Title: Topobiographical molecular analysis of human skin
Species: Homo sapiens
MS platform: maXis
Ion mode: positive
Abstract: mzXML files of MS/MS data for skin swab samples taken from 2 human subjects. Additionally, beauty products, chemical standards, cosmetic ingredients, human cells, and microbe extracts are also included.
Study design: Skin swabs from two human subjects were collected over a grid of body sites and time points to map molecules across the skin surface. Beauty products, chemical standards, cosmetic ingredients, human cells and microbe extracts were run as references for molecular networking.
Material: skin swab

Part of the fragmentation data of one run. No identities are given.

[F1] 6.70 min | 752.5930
(133.0841, 27%) (134.0883, 23%) (366.1444, 17%) (429.8994, 17%) (477.9946, 20%) (645.4543, 21%) (663.1175, 17%) (712.3167, 17%) (731.5446, 30%) (748.5693, 100%) (749.5728, 51%) (750.3414, 25%) (750.5773, 30%)

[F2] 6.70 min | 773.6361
(124.0804, 18%) (133.0850, 100%) (177.1149, 67%) (183.2078, 23%) (184.2132, 20%) (221.1399, 68%) (265.1637, 41%) (266.1615, 20%) (271.2638, 19%) (309.1892, 26%) (315.2932, 33%) (353.2099, 24%) (397.2368, 18%) (425.1755, 18%) (529.3254, 23%) (591.3550, 32%) (592.3635, 28%) (707.4864, 46%)

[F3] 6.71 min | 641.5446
(113.1308, 8%) (133.0871, 44%) (177.1128, 42%) (183.2099, 13%) (221.1387, 34%) (265.1657, 20%) (271.2639, 22%) (309.1886, 14%) (315.2903, 23%) (325.1991, 100%) (326.2021, 20%) (327.2006, 9%) (337.1040, 98%) (338.1066, 13%) (353.2119, 8%) (459.2790, 41%) (460.2878, 10%) (605.4202, 9%)

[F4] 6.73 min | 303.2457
(89.0277, 5%) (117.0220, 8%) (126.1376, 6%) (135.0248, 7%) (140.9996, 6%) (143.0373, 6%) (145.0859, 100%) (146.0891, 17%) (173.0801, 7%) (179.1703, 6%) (191.0933, 10%) (201.1481, 15%) (202.1474, 5%) (219.1591, 7%) (247.1543, 9%) (253.8889, 6%) (261.1091, 8%) (300.2874, 6%)

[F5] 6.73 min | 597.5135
(113.1313, 15%) (131.0687, 13%) (133.0856, 100%) (177.1133, 54%) (183.2119, 23%) (221.1378, 42%) (227.2364, 24%) (265.1631, 38%) (271.2614, 40%) (309.1910, 21%) (315.2900, 21%) (316.2927, 19%) (327.2032, 22%) (371.2297, 14%) (373.2438, 13%) (415.2534, 90%) (416.2577, 21%) (417.2590, 14%)

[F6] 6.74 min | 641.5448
(127.1464, 9%) (133.0859, 44%) (177.1119, 39%) (183.2088, 20%) (221.1388, 21%) (265.1631, 36%) (271.2614, 23%) (309.1898, 19%) (315.2877, 19%) (325.1986, 85%) (326.1993, 15%) (337.1041, 100%) (338.1079, 22%) (339.1069, 11%) (371.2217, 10%) (415.2550, 10%) (459.2794, 41%) (460.2814, 16%)

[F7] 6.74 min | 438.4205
(117.0893, 4%) (133.0861, 22%) (151.0941, 5%) (155.0978, 6%) (177.1121, 17%) (183.2105, 7%) (195.1244, 10%) (199.1237, 9%) (221.1332, 7%) (239.1489, 98%) (240.1490, 15%) (265.1601, 6%) (315.2887, 6%) (340.2124, 7%) (377.3185, 4%) (421.3524, 100%) (422.3536, 30%) (423.3603, 12%)

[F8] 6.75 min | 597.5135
(117.0910, 15%) (127.1482, 15%) (131.0675, 18%) (133.0855, 100%) (175.0977, 18%) (177.1126, 83%) (183.2105, 25%) (221.1362, 53%) (265.1678, 47%) (266.1726, 17%) (271.2659, 24%) (309.1917, 37%) (315.2893, 37%) (327.1984, 17%) (371.2271, 24%) (415.2516, 87%) (416.2604, 37%) (553.4377, 23%)

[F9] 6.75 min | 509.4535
(113.1335, 11%) (133.0856, 70%) (134.0872, 12%) (141.1601, 9%) (143.1062, 10%) (177.1115, 60%) (178.1178, 10%) (183.2088, 22%) (195.1206, 9%) (221.1372, 17%) (239.1467, 18%) (271.2658, 13%) (283.1744, 16%) (315.2888, 12%) (327.2002, 100%) (328.2042, 24%) (421.3466, 10%) (465.3817, 12%)

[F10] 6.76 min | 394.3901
(131.0732, 4%) (132.0013, 4%) (133.0854, 39%) (151.0956, 7%) (177.1110, 11%) (183.1416, 4%) (195.1217, 100%) (196.1258, 16%) (197.1246, 4%) (198.1364, 4%) (223.1835, 5%) (227.2505, 4%) (271.2577, 4%) (285.1672, 4%) (349.2458, 4%) (377.0717, 4%) (377.3267, 46%) (378.3277, 13%)

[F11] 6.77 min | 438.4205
(113.1288, 3%) (127.1476, 3%) (133.0863, 22%) (177.1122, 13%) (184.2168, 3%) (195.1227, 4%) (221.1353, 4%) (239.1492, 100%) (240.1521, 10%) (340.2073, 5%) (421.3516, 82%) (422.3563, 19%) (423.3521, 7%)

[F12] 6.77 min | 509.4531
(127.1478, 9%) (133.0863, 34%) (177.1128, 25%) (183.2108, 18%) (184.2172, 8%) (221.1391, 17%) (227.2343, 10%) (239.1465, 13%) (265.1696, 8%) (271.2615, 15%) (283.1662, 8%) (283.7184, 6%) (296.1942, 5%) (327.1998, 100%) (328.2077, 19%) (329.2147, 5%) (438.0215, 5%) (466.3907, 5%)

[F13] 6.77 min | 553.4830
(113.1306, 12%) (133.0851, 70%) (177.1133, 40%) (182.2064, 8%) (183.2114, 17%) (221.1368, 24%) (227.2365, 20%) (239.1452, 11%) (240.1592, 8%) (265.1607, 18%) (271.2641, 16%) (283.1745, 13%) (309.1921, 9%) (315.2893, 12%) (327.2030, 18%) (371.2271, 100%) (372.2295, 9%) (465.3777, 9%)

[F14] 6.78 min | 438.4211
(133.0865, 21%) (134.0897, 4%) (151.0953, 3%) (177.1115, 11%) (221.1379, 4%) (239.1494, 100%) (240.1515, 12%) (271.2628, 4%) (315.2877, 5%) (421.3530, 88%) (422.3562, 19%) (423.3579, 4%)

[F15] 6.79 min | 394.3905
(133.0852, 12%) (177.1136, 10%) (183.2116, 4%) (195.1226, 100%) (196.1247, 8%) (377.3261, 62%) (378.3309, 21%)

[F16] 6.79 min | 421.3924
(102.0690, 11%) (127.1502, 11%) (131.0858, 11%) (133.0859, 64%) (141.1625, 15%) (144.0879, 8%) (151.0979, 15%) (177.1121, 58%) (178.1165, 9%) (195.1213, 16%) (221.1357, 21%) (227.2365, 12%) (239.1484, 100%) (240.1507, 24%) (259.1609, 8%) (261.1541, 9%) (265.1666, 8%) (377.3185, 13%)

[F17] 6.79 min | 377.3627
(103.0719, 6%) (123.0813, 6%) (125.1302, 6%) (127.1499, 5%) (133.0858, 55%) (141.1507, 5%) (143.0849, 5%) (148.0578, 8%) (151.0953, 10%) (152.1134, 5%) (166.1306, 6%) (177.1140, 18%) (186.0728, 6%) (195.1212, 100%) (196.1253, 16%) (230.1553, 6%) (306.2291, 6%) (356.1916, 5%)

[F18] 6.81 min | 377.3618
(107.0712, 7%) (113.1336, 12%) (127.1463, 10%) (128.1599, 5%) (133.0854, 26%) (139.1475, 5%) (140.0426, 6%) (151.0961, 7%) (177.1115, 15%) (186.9989, 5%) (195.1232, 100%) (196.1243, 13%) (221.2303, 5%) (247.1667, 5%) (271.2582, 6%) (334.2986, 5%) (359.3356, 5%) (368.2247, 5%)

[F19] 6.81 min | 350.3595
(107.0684, 6%) (113.1434, 6%) (122.9997, 5%) (127.1489, 5%) (133.0845, 24%) (134.0860, 6%) (141.1554, 5%) (151.0961, 100%) (152.0984, 24%) (183.0583, 7%) (217.1416, 6%) (223.1004, 7%) (225.1603, 6%) (245.0332, 6%) (297.1772, 5%) (333.2993, 50%) (334.3011, 11%) (338.7215, 5%)

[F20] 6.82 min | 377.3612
(105.0392, 7%) (113.1327, 6%) (127.1503, 9%) (132.8616, 8%) (133.0867, 27%) (134.0872, 9%) (135.0801, 5%) (145.0154, 5%) (172.9860, 5%) (173.1037, 6%) (177.1115, 14%) (191.1407, 5%) (195.1224, 100%) (196.1274, 14%) (197.1251, 6%) (255.0877, 7%) (348.2209, 6%) (374.2814, 5%)

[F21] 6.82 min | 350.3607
(107.0715, 4%) (114.1374, 4%) (127.1473, 6%) (133.0873, 14%) (134.0860, 7%) (135.0894, 5%) (136.0014, 5%) (151.0363, 4%) (151.0959, 100%) (152.1002, 10%) (153.1057, 4%) (183.2113, 5%) (216.1055, 5%) (229.1638, 4%) (289.2816, 4%) (333.2984, 34%) (334.3048, 12%) (347.2162, 5%)

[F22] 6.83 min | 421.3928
(106.0462, 9%) (133.0843, 47%) (135.1033, 9%) (135.9273, 9%) (141.1275, 7%) (151.0925, 8%) (182.0853, 8%) (183.2082, 13%) (195.1190, 9%) (221.1368, 14%) (232.0746, 8%) (239.1494, 100%) (240.1539, 10%) (241.1519, 9%) (275.2358, 9%) (297.2594, 7%) (353.2031, 8%) (405.3311, 8%)

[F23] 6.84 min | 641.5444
(127.1441, 18%) (131.0713, 16%) (133.0857, 92%) (134.0883, 15%) (177.1112, 100%) (183.2121, 20%) (221.1382, 46%) (265.1648, 56%) (271.2626, 22%) (309.1884, 14%) (315.2884, 49%) (325.1978, 14%) (337.1017, 17%) (415.2485, 25%) (441.2619, 20%) (459.2785, 83%) (460.2820, 24%) (597.4529, 16%)

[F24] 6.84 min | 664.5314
(105.0330, 21%) (137.0957, 22%) (142.0593, 21%) (195.1168, 22%) (215.0982, 24%) (355.2847, 22%) (365.1322, 48%) (366.1391, 28%) (421.9302, 21%) (446.8921, 27%) (481.2557, 33%) (633.4422, 24%) (643.4948, 21%) (644.4854, 43%) (654.8838, 27%) (660.5149, 34%) (661.5104, 100%) (662.4033, 28%)

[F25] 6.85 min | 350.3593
(95.0856, 6%) (107.0848, 5%) (113.1327, 6%) (116.0015, 7%) (120.0407, 7%) (133.0849, 16%) (151.0957, 100%) (152.0971, 5%) (183.2156, 7%) (215.1186, 6%) (227.2294, 5%) (259.2007, 5%) (314.2486, 6%) (329.7103, 6%) (331.2688, 9%) (333.1528, 6%) (333.3013, 32%) (334.3130, 7%)

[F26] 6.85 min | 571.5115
(133.0853, 22%) (177.1120, 15%) (183.2105, 8%) (221.1387, 11%) (265.1637, 10%) (271.2641, 6%) (283.1800, 5%) (309.1898, 5%) (315.2900, 8%) (337.1066, 4%) (353.2137, 5%) (365.1349, 5%) (371.2255, 47%) (372.2323, 8%) (509.4009, 4%) (553.4293, 100%) (554.4346, 26%) (555.4372, 9%)

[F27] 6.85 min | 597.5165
(133.0861, 100%) (161.1161, 16%) (177.1127, 54%) (178.1080, 16%) (183.2112, 51%) (219.1177, 15%) (221.1383, 52%) (227.2421, 18%) (265.1615, 33%) (271.2618, 26%) (283.1685, 17%) (309.1962, 19%) (315.2868, 22%) (316.2967, 16%) (327.2038, 20%) (415.2549, 64%) (416.2578, 23%) (510.4189, 17%)

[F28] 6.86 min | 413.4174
(103.0556, 20%) (105.0713, 22%) (107.0868, 19%) (109.1018, 19%) (138.1314, 16%) (145.1031, 19%) (151.1120, 18%) (159.1165, 17%) (197.1440, 16%) (213.1628, 20%) (231.1778, 20%) (241.1951, 16%) (283.2538, 16%) (393.3503, 19%) (395.3662, 100%) (396.3717, 35%) (411.2384, 15%) (411.3572, 19%)

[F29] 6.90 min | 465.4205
(76.0478, 6%) (127.1468, 13%) (133.0852, 61%) (151.0953, 6%) (177.1107, 30%) (178.1138, 9%) (183.2126, 7%) (184.2151, 7%) (195.1272, 9%) (221.1338, 7%) (239.1480, 22%) (271.2650, 11%) (283.1748, 100%) (284.1771, 24%) (296.7043, 6%) (315.2849, 12%) (431.3050, 7%) (463.3584, 9%)

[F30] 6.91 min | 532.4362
(129.0844, 47%) (146.0901, 49%) (166.0946, 55%) (200.1454, 49%) (206.1190, 49%) (236.0810, 74%) (251.1305, 53%) (297.1497, 55%) (305.2380, 47%) (325.2021, 55%) (337.0985, 47%) (373.2167, 47%) (380.1629, 47%) (416.2115, 49%) (437.2396, 51%) (471.0082, 51%) (529.3451, 68%) (530.3437, 100%)

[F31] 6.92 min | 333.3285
(105.0333, 21%) (106.0361, 4%) (131.0482, 5%) (133.0836, 9%) (135.1149, 4%) (141.9977, 4%) (148.9228, 5%) (149.0588, 100%) (150.0621, 11%) (151.0961, 28%) (151.1194, 5%) (152.1010, 4%) (185.1302, 5%) (236.9465, 4%) (237.1914, 5%) (279.1888, 4%) (295.2097, 5%) (298.1584, 4%)

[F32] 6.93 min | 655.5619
(117.0920, 24%) (167.0802, 17%) (173.1538, 37%) (231.1971, 35%) (265.1664, 22%) (266.1701, 18%) (271.2651, 18%) (276.2232, 20%) (337.1029, 51%) (338.1018, 45%) (339.1068, 16%) (365.1309, 49%) (437.2357, 16%) (445.6996, 18%) (459.2756, 20%) (549.7382, 17%) (641.4832, 100%) (642.4870, 34%)

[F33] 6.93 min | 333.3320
(91.0532, 6%) (99.1137, 6%) (105.0323, 14%) (106.0340, 6%) (125.0346, 6%) (133.0818, 7%) (143.0849, 6%) (149.0595, 100%) (150.0638, 14%) (151.0984, 30%) (152.1002, 10%) (171.0928, 6%) (183.2117, 6%) (189.0054, 6%) (222.0681, 7%) (245.0862, 7%) (283.0626, 6%) (313.6887, 7%)

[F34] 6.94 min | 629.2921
(92.0679, 67%) (105.0352, 56%) (119.0798, 59%) (123.1167, 67%) (163.0770, 56%) (207.0594, 56%) (235.1137, 67%) (282.2837, 67%) (325.2131, 56%) (337.1078, 100%) (365.1370, 59%) (375.2671, 64%) (407.2993, 59%) (428.3583, 64%) (516.6304, 59%) (611.4426, 62%) (616.3599, 67%) (627.4342, 82%)

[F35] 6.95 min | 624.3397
(105.0320, 17%) (107.0869, 8%) (147.1229, 5%) (163.0755, 100%) (164.0761, 13%) (197.0102, 6%) (221.1163, 22%) (255.2388, 6%) (312.0392, 6%) (337.1027, 16%) (338.1111, 6%) (369.1367, 21%) (427.1742, 12%) (427.3546, 10%) (604.6085, 6%) (607.2515, 6%) (621.4390, 15%) (622.4539, 7%)

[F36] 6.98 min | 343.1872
(97.0951, 6%) (105.0321, 54%) (106.0362, 16%) (125.0968, 7%) (132.0995, 9%) (145.0657, 6%) (149.1339, 7%) (155.1155, 7%) (163.0752, 100%) (164.0780, 25%) (165.0840, 8%) (183.1739, 7%) (187.1473, 6%) (209.1187, 6%) (231.1699, 7%) (287.2628, 6%) (291.1684, 7%) (291.2600, 6%)

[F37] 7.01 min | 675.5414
(107.0848, 4%) (135.0940, 4%) (185.1193, 4%) (193.0919, 4%) (277.1790, 5%) (293.1565, 4%) (337.1039, 45%) (343.1501, 6%) (359.2036, 4%) (361.1849, 4%) (365.1339, 100%) (366.1427, 12%) (417.4456, 4%) (503.3393, 4%) (517.2766, 4%) (537.4025, 4%) (666.9694, 6%) (673.4105, 4%)

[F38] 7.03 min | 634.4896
(102.0710, 10%) (113.1307, 9%) (124.0826, 10%) (133.0848, 19%) (199.1285, 10%) (256.2737, 9%) (337.1031, 21%) (423.2670, 9%) (514.3796, 13%) (622.9337, 22%) (623.4282, 16%) (623.9409, 11%) (625.4092, 12%) (631.2407, 16%) (631.4449, 100%) (631.9544, 63%) (632.4497, 53%) (632.9631, 13%)

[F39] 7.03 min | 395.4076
(105.0664, 12%) (119.0838, 14%) (133.0870, 32%) (133.1047, 26%) (137.1325, 16%) (145.1021, 23%) (147.1156, 19%) (157.1028, 13%) (159.1171, 20%) (173.1286, 12%) (177.1118, 20%) (183.2062, 13%) (195.1217, 98%) (255.2102, 14%) (271.2616, 18%) (289.2884, 13%) (377.3271, 100%) (378.3289, 30%)

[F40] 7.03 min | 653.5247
(133.0886, 5%) (155.1050, 4%) (195.1725, 3%) (337.1053, 100%) (338.1084, 24%) (338.3849, 3%) (339.1135, 6%) (365.1335, 3%) (366.1353, 4%) (398.1697, 3%) (454.4946, 4%) (553.4271, 4%) (570.4610, 4%) (575.4171, 10%) (576.4122, 4%)

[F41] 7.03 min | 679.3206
(105.0290, 4%) (243.1196, 4%) (337.1030, 61%) (337.1935, 4%) (338.1050, 6%) (340.1253, 4%) (364.8861, 4%) (365.1344, 100%) (365.9047, 5%) (366.1369, 26%) (367.1365, 6%) (522.3266, 5%) (533.5652, 4%) (543.3743, 4%) (557.4022, 8%) (675.8761, 4%) (677.3480, 28%) (677.4584, 7%)

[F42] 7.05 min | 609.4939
(124.0795, 11%) (133.0863, 27%) (159.1204, 15%) (163.0767, 62%) (166.0935, 11%) (221.1175, 23%) (333.1858, 15%) (395.3683, 100%) (396.3626, 56%) (413.2884, 10%) (526.4353, 11%) (531.3871, 47%) (532.3953, 28%) (547.7541, 10%) (601.4243, 16%) (601.9287, 15%) (602.4189, 18%) (603.9000, 14%)

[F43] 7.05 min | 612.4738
(133.0854, 13%) (163.1559, 9%) (166.0922, 9%) (177.1123, 13%) (344.7238, 9%) (395.3671, 37%) (396.3719, 27%) (531.3833, 28%) (532.3903, 17%) (601.4246, 18%) (602.4229, 9%) (604.3790, 9%) (604.4132, 11%) (609.4362, 77%) (609.9383, 100%) (610.3383, 11%) (610.4399, 48%) (610.9360, 16%)

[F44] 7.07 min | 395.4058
(105.0690, 27%) (117.0727, 32%) (133.1020, 27%) (140.1674, 24%) (145.1016, 29%) (147.1146, 43%) (159.1180, 38%) (171.1118, 19%) (173.1337, 26%) (177.1129, 45%) (195.1233, 100%) (201.1617, 25%) (213.1587, 40%) (241.1940, 41%) (247.2404, 20%) (291.2671, 22%) (366.2892, 19%) (377.3243, 59%)

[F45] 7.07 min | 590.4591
(133.0855, 27%) (221.1374, 12%) (275.2230, 10%) (285.2775, 11%) (333.1869, 10%) (337.1060, 27%) (365.1306, 16%) (365.1675, 13%) (411.3664, 11%) (578.9088, 32%) (579.4094, 25%) (579.9203, 14%) (581.3918, 17%) (581.8948, 10%) (587.4232, 46%) (587.9209, 100%) (588.4218, 68%) (588.9178, 12%)

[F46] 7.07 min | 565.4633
(124.0938, 11%) (133.0858, 32%) (144.0737, 12%) (146.0950, 12%) (177.1088, 23%) (190.1197, 11%) (230.1585, 12%) (289.1750, 12%) (295.6917, 12%) (361.7332, 12%) (377.2216, 19%) (524.2556, 13%) (556.9011, 100%) (557.2604, 15%) (557.3968, 86%) (558.4025, 17%) (559.3716, 33%) (560.3707, 20%)

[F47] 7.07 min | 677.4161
(157.1174, 4%) (199.0613, 4%) (250.1109, 5%) (281.2159, 5%) (312.2291, 4%) (337.1049, 57%) (338.1069, 7%) (339.1038, 5%) (365.1357, 100%) (366.1389, 22%) (367.1356, 5%) (369.2979, 4%) (414.2753, 4%) (437.2900, 5%) (546.6379, 5%) (557.4012, 13%) (598.4521, 6%) (675.4680, 14%)

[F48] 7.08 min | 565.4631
(121.1019, 9%) (133.0854, 26%) (144.0761, 10%) (145.0634, 9%) (221.1296, 12%) (254.1425, 11%) (333.1895, 22%) (349.7737, 9%) (458.7820, 9%) (482.3605, 10%) (515.4020, 10%) (549.4446, 10%) (550.3772, 9%) (556.8970, 100%) (557.4039, 30%) (557.9000, 19%) (559.3740, 37%) (559.8865, 12%)

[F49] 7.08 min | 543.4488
(102.0685, 18%) (133.0858, 46%) (177.1108, 18%) (233.0816, 25%) (295.6848, 33%) (337.0961, 23%) (338.1145, 15%) (377.2178, 16%) (419.2244, 15%) (427.3033, 17%) (526.3701, 17%) (534.8865, 90%) (535.3885, 100%) (535.8889, 40%) (536.3953, 17%) (537.3629, 75%) (537.8663, 15%) (541.3507, 16%)

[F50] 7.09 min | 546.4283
(124.0789, 9%) (133.0873, 20%) (177.1138, 14%) (269.2457, 7%) (333.1853, 13%) (337.1062, 21%) (338.1088, 11%) (353.2147, 7%) (438.2759, 7%) (534.8819, 36%) (535.3872, 11%) (535.8880, 18%) (537.3624, 30%) (537.8645, 19%) (543.3975, 70%) (543.8965, 100%) (544.3990, 50%) (544.9003, 17%)

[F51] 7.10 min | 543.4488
(117.0881, 14%) (133.0854, 16%) (177.1125, 10%) (274.1782, 8%) (337.1021, 20%) (421.2406, 13%) (437.2605, 10%) (479.3954, 10%) (500.9825, 8%) (513.3798, 9%) (525.3625, 8%) (534.8862, 100%) (535.3842, 68%) (535.8859, 35%) (536.3881, 10%) (537.3641, 32%) (537.8607, 28%) (538.3618, 16%)

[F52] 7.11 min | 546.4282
(133.0847, 17%) (188.1044, 9%) (233.0755, 20%) (337.1078, 23%) (338.1066, 10%) (350.2760, 10%) (439.2529, 12%) (534.8829, 12%) (535.3862, 30%) (535.8874, 25%) (537.3589, 30%) (537.8604, 13%) (538.3606, 11%) (543.2400, 9%) (543.3930, 83%) (543.8979, 100%) (544.3978, 42%) (544.9001, 12%)

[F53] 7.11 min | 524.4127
(133.0847, 14%) (144.0760, 7%) (177.1141, 8%) (221.1369, 8%) (330.2452, 7%) (333.1880, 6%) (377.2140, 8%) (512.8680, 43%) (513.3720, 62%) (513.8734, 17%) (514.3724, 10%) (515.3505, 21%) (515.8503, 19%) (516.3513, 17%) (521.3825, 100%) (521.8857, 67%) (522.3858, 31%) (522.8798, 11%)

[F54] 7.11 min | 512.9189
(133.0867, 81%) (175.0939, 39%) (177.1111, 39%) (199.1285, 47%) (209.1619, 39%) (221.1376, 44%) (244.0134, 47%) (265.1637, 41%) (269.2420, 53%) (317.6984, 44%) (365.1749, 44%) (406.2538, 52%) (414.7535, 100%) (417.7343, 72%) (457.2882, 41%) (457.3539, 41%) (504.3568, 52%) (511.3366, 86%)

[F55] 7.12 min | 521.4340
(133.0854, 19%) (143.1086, 6%) (221.1368, 6%) (243.1506, 7%) (329.3002, 6%) (330.2451, 8%) (353.2126, 9%) (375.1911, 6%) (377.2162, 6%) (414.7604, 6%) (504.3560, 7%) (505.3040, 6%) (512.8693, 100%) (513.3724, 56%) (513.8764, 24%) (515.3480, 22%) (515.8526, 13%) (516.3483, 10%)

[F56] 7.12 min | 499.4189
(133.0860, 17%) (177.1125, 8%) (221.1351, 6%) (233.0632, 4%) (265.1592, 7%) (295.6877, 5%) (329.3021, 5%) (377.2223, 5%) (384.2382, 9%) (446.8336, 5%) (481.2707, 6%) (490.8569, 100%) (491.3587, 44%) (491.8581, 16%) (493.3361, 42%) (493.8350, 11%) (494.3312, 5%) (497.3594, 16%)

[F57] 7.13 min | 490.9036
(102.0684, 68%) (107.0865, 34%) (111.1164, 33%) (133.0871, 62%) (177.1153, 46%) (178.1179, 45%) (192.1868, 34%) (209.1790, 38%) (249.1954, 37%) (285.2794, 70%) (309.1935, 52%) (384.2342, 62%) (384.7329, 37%) (392.7480, 51%) (394.2791, 43%) (395.7334, 48%) (482.3406, 100%) (489.3364, 45%)

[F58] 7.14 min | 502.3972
(133.0864, 35%) (177.1126, 13%) (221.1407, 17%) (333.1930, 14%) (392.7342, 18%) (421.1942, 19%) (469.3456, 13%) (490.8552, 88%) (491.3599, 74%) (491.8573, 60%) (492.4343, 13%) (493.3340, 91%) (493.8341, 33%) (494.3245, 13%) (494.8552, 13%) (499.3726, 63%) (499.8697, 100%) (500.3693, 25%)

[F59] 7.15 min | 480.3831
(133.0873, 16%) (177.1136, 22%) (243.1472, 16%) (286.2802, 14%) (362.2224, 13%) (362.7190, 14%) (370.7337, 25%) (373.2127, 20%) (373.7106, 14%) (468.8466, 84%) (469.3455, 100%) (469.8443, 45%) (471.3218, 95%) (471.8221, 76%) (472.3239, 20%) (477.3570, 50%) (477.8597, 67%) (478.3622, 20%)

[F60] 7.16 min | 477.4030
(133.0841, 7%) (243.1491, 6%) (254.1368, 7%) (276.1471, 6%) (298.1618, 6%) (362.2198, 6%) (370.7369, 9%) (371.2397, 5%) (371.7867, 6%) (457.3714, 6%) (460.3333, 6%) (468.8416, 100%) (469.3461, 37%) (469.8459, 20%) (470.3421, 6%) (471.3206, 38%) (471.8224, 16%) (475.3802, 7%)

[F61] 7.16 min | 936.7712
(149.0950, 90%) (241.1889, 87%) (283.2365, 87%) (315.0952, 87%) (326.8322, 77%) (358.1681, 80%) (361.0450, 97%) (395.7255, 77%) (399.2416, 77%) (468.2592, 83%) (482.3209, 77%) (499.1638, 80%) (544.1300, 83%) (592.0314, 97%) (643.3444, 80%) (709.5703, 80%) (910.0627, 100%) (919.6572, 87%)

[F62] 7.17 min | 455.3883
(117.0899, 7%) (133.0858, 9%) (210.1162, 7%) (254.1431, 8%) (285.2829, 8%) (340.2109, 7%) (340.7047, 8%) (348.7293, 23%) (350.2722, 7%) (351.1985, 12%) (438.3124, 19%) (438.8120, 8%) (446.8317, 100%) (447.3318, 55%) (447.8303, 25%) (448.3362, 9%) (449.3087, 59%) (449.8076, 46%)

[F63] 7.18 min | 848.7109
(109.1024, 10%) (133.0889, 12%) (155.0803, 10%) (177.1116, 17%) (211.8331, 12%) (253.1702, 13%) (264.1476, 11%) (309.1939, 15%) (329.3039, 27%) (397.2385, 12%) (427.2279, 15%) (483.3433, 10%) (517.3354, 12%) (635.3912, 14%) (808.0125, 15%) (831.6064, 100%) (832.6021, 46%) (833.6046, 15%)

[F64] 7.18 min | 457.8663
(133.0869, 31%) (210.1131, 15%) (221.1339, 15%) (329.2992, 13%) (348.7184, 12%) (351.1990, 31%) (351.7064, 12%) (374.2635, 13%) (438.8226, 11%) (439.3566, 14%) (446.8314, 53%) (447.3327, 76%) (447.8376, 19%) (449.3065, 100%) (449.8118, 41%) (450.3159, 13%) (455.3480, 34%) (455.8471, 18%)

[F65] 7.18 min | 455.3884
(178.1099, 12%) (221.1386, 12%) (277.1360, 10%) (285.2741, 12%) (298.1721, 13%) (325.2861, 9%) (340.2078, 12%) (348.7224, 16%) (351.1945, 16%) (438.3128, 14%) (439.3609, 13%) (446.8295, 100%) (447.3303, 75%) (447.8320, 29%) (448.3328, 12%) (449.3069, 99%) (449.8150, 30%) (450.3147, 22%)

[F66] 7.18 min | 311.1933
(87.9465, 11%) (92.0221, 11%) (105.0712, 15%) (106.0753, 11%) (106.8977, 11%) (107.0501, 13%) (113.0989, 12%) (117.0683, 12%) (118.0778, 12%) (131.0527, 11%) (135.0431, 100%) (136.0445, 22%) (146.0742, 21%) (160.8200, 11%) (161.0571, 11%) (161.0966, 77%) (177.0501, 27%) (207.1051, 11%)

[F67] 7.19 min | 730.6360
(115.1124, 25%) (173.1535, 100%) (189.1557, 27%) (215.1712, 25%) (231.1976, 47%) (253.1290, 24%) (253.2240, 23%) (289.2340, 25%) (290.2380, 23%) (304.6965, 25%) (347.2804, 31%) (368.1712, 25%) (417.3035, 36%) (482.1419, 25%) (584.6813, 25%) (622.3818, 24%) (713.5450, 38%) (714.5414, 37%)

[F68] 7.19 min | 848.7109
(117.0912, 19%) (118.0947, 20%) (133.0847, 54%) (177.1120, 44%) (265.1743, 39%) (285.2793, 30%) (286.2839, 30%) (309.1938, 23%) (329.3142, 34%) (353.2094, 23%) (376.1265, 21%) (397.2371, 36%) (635.3817, 21%) (831.6050, 100%) (832.6054, 69%) (833.6071, 90%) (846.5247, 33%) (847.1697, 22%)

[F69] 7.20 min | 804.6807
(133.0858, 20%) (177.1119, 23%) (221.1363, 13%) (241.2539, 21%) (265.1958, 11%) (294.1799, 21%) (309.2043, 11%) (311.1852, 22%) (329.1946, 14%) (347.3313, 12%) (387.2387, 12%) (548.3951, 27%) (646.4651, 12%) (668.2631, 12%) (787.5742, 100%) (788.5809, 62%) (789.5906, 23%) (791.5736, 15%)

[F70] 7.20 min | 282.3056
(91.0558, 30%) (95.0879, 32%) (111.1138, 52%) (123.1158, 40%) (126.1376, 32%) (135.1181, 44%) (149.1299, 67%) (163.1431, 42%) (178.1684, 29%) (198.1869, 45%) (219.2092, 42%) (224.2364, 30%) (240.2317, 40%) (240.2611, 46%) (243.2348, 45%) (247.2404, 59%) (248.2458, 62%) (265.2538, 100%)

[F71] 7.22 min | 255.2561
(107.0849, 16%) (109.1046, 22%) (121.0985, 21%) (123.1161, 23%) (125.0946, 34%) (135.1153, 39%) (139.1114, 54%) (149.1325, 32%) (150.1369, 13%) (151.1476, 15%) (153.1268, 20%) (163.0761, 23%) (163.1490, 29%) (167.1409, 14%) (219.2094, 100%) (220.2133, 20%) (237.2199, 49%) (238.2238, 14%)

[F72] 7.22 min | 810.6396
(141.0940, 47%) (236.0628, 49%) (243.1477, 45%) (250.1674, 49%) (267.1616, 45%) (305.2661, 47%) (359.8711, 45%) (365.1408, 59%) (369.1678, 45%) (377.2071, 53%) (392.3826, 51%) (423.3654, 45%) (487.8389, 49%) (493.3307, 47%) (495.3349, 78%) (497.3564, 67%) (531.2944, 47%) (806.6007, 100%)

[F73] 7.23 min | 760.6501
(117.0878, 9%) (131.0710, 12%) (133.0862, 16%) (175.0947, 8%) (177.1108, 28%) (221.1411, 11%) (241.2465, 10%) (265.1644, 10%) (285.2784, 18%) (329.3065, 22%) (373.3284, 11%) (441.2737, 10%) (485.2767, 7%) (523.4226, 8%) (699.5290, 8%) (743.5511, 100%) (744.5533, 40%) (745.5521, 16%)

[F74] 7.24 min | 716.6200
(133.0864, 43%) (161.1216, 11%) (221.1372, 23%) (265.1692, 17%) (285.2774, 15%) (286.2820, 9%) (309.1905, 9%) (329.2987, 19%) (337.1024, 37%) (338.1080, 10%) (353.2157, 11%) (373.3236, 11%) (397.2563, 12%) (503.3037, 14%) (505.4116, 10%) (699.5228, 100%) (700.5296, 76%) (701.5203, 12%)
